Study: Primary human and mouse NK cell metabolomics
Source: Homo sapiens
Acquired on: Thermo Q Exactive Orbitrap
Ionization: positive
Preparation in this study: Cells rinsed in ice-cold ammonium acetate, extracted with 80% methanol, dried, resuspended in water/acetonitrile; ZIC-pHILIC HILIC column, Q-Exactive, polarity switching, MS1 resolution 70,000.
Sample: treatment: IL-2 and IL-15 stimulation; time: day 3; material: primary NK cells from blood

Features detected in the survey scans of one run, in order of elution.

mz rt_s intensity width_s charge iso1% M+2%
188.092 176 1.4e4 56 - - -
176.092 176 1.2e4 33 - - -
270.315 176 1.2e4 23 - - -
118.123 176 1.2e4 23 - - -
177.054 176 1.1e4 102 - - -
294.032 176 1.0e4 43 - - -
256.263 176 1.0e4 92 - - -
319.705 176 9.7e3 26 - - -
194.098 176 8.7e3 26 - - -
284.294 176 7.3e3 20 - - -
80.948 176 6.4e3 26 - - -
131.070 176 6.3e3 33 - - -
149.096 176 5.6e3 27 - - -
124.076 179 7.2e4 20 - - -
274.054 179 7.0e4 20 - - -
196.077 179 6.4e4 20 - - -
210.079 179 5.6e4 26 - - -
357.155 179 4.6e4 30 1 21 -
256.299 179 4.2e4 23 1 20 -
151.098 179 4.0e4 23 - - -
171.078 179 3.9e4 13 - - -
146.027 179 2.5e4 36 - - -
273.058 179 2.0e4 16 - - -
195.081 179 1.5e4 16 - - -
209.103 179 1.3e4 59 - - -
124.039 179 1.2e4 89 - - -
261.144 179 9.6e3 13 - - -
229.154 179 8.1e3 40 - - -
206.102 179 7.8e3 20 - - -
275.090 179 7.7e3 49 - - -
203.052 179 7.4e3 49 - - -
368.138 179 5.2e3 23 - - -
168.065 183 1.0e5 20 - - -
150.055 183 9.6e4 16 - - -
215.102 183 4.2e4 40 - - -
112.108 183 2.6e4 69 - - -
170.071 183 2.2e4 16 - - -
185.092 183 2.0e4 23 - - -
377.145 183 1.7e4 23 - - -
169.097 183 1.6e4 36 - - -
269.222 183 1.6e4 62 - - -
271.074 183 1.3e4 40 - - -
244.154 183 1.2e4 46 - - -
244.932 183 9.6e3 66 - - -
234.133 183 7.9e3 30 - - -
125.038 183 6.3e3 20 - - -
218.067 186 4.0e4 16 - - -
164.092 186 2.9e4 26 - - -
126.055 186 1.4e4 52 - - -
215.076 186 1.3e4 178 - - -
174.112 186 8.5e3 59 - - -
197.092 186 6.8e3 53 - - -
75.056 186 6.8e3 16 - - -
341.304 186 5.5e3 46 - - -
98.073 189 3.8e4 13 - - -
151.061 189 2.4e4 23 - - -
536.164 189 7.9e3 92 - - -
269.160 189 6.1e3 13 - - -
245.149 189 5.7e3 33 - - -
146.081 193 3.4e4 29 - - -
141.113 193 2.1e4 36 - - -
162.055 193 1.4e4 13 - - -
100.112 193 7.9e3 82 - - -
204.086 193 7.0e3 43 - - -
247.143 196 1.8e4 30 - - -
245.112 196 1.7e4 26 - - -
101.035 196 1.7e4 16 - - -
188.070 196 1.0e4 20 - - -
227.102 196 7.6e3 40 - - -
172.042 196 7.4e3 26 - - -
368.388 196 5.8e3 16 - - -
156.980 196 5.0e3 26 - - -
230.247 199 2.7e4 26 - - -
239.175 199 2.2e4 23 - - -
271.274 199 1.0e4 30 - - -
228.268 199 9.1e3 20 - - -
144.927 199 9.1e3 56 - - -
242.284 199 7.9e3 20 - - -
117.070 199 7.5e3 46 - - -
219.134 199 7.4e3 23 - - -
396.168 199 6.9e3 20 - - -
212.201 199 6.1e3 20 - - -
405.199 202 2.1e4 108 - - -
318.938 202 8.2e3 43 - - -
288.144 202 7.4e3 42 - - -
243.133 202 7.4e3 20 - - -
260.160 202 7.1e3 26 - - -
84.081 202 6.7e3 23 - - -
269.100 202 6.7e3 26 - - -
232.118 202 6.2e3 23 - - -
238.058 206 6.0e4 33 - - -
244.066 206 3.4e4 26 - - -
111.056 206 3.1e4 115 - - -
109.076 206 2.5e4 20 - - -
421.180 206 1.6e4 20 - - -
172.060 206 1.2e4 26 - - -
479.191 206 1.1e4 20 - - -
222.096 206 1.1e4 26 - - -
201.100 206 9.3e3 16 - - -
179.143 206 8.9e3 108 - - -
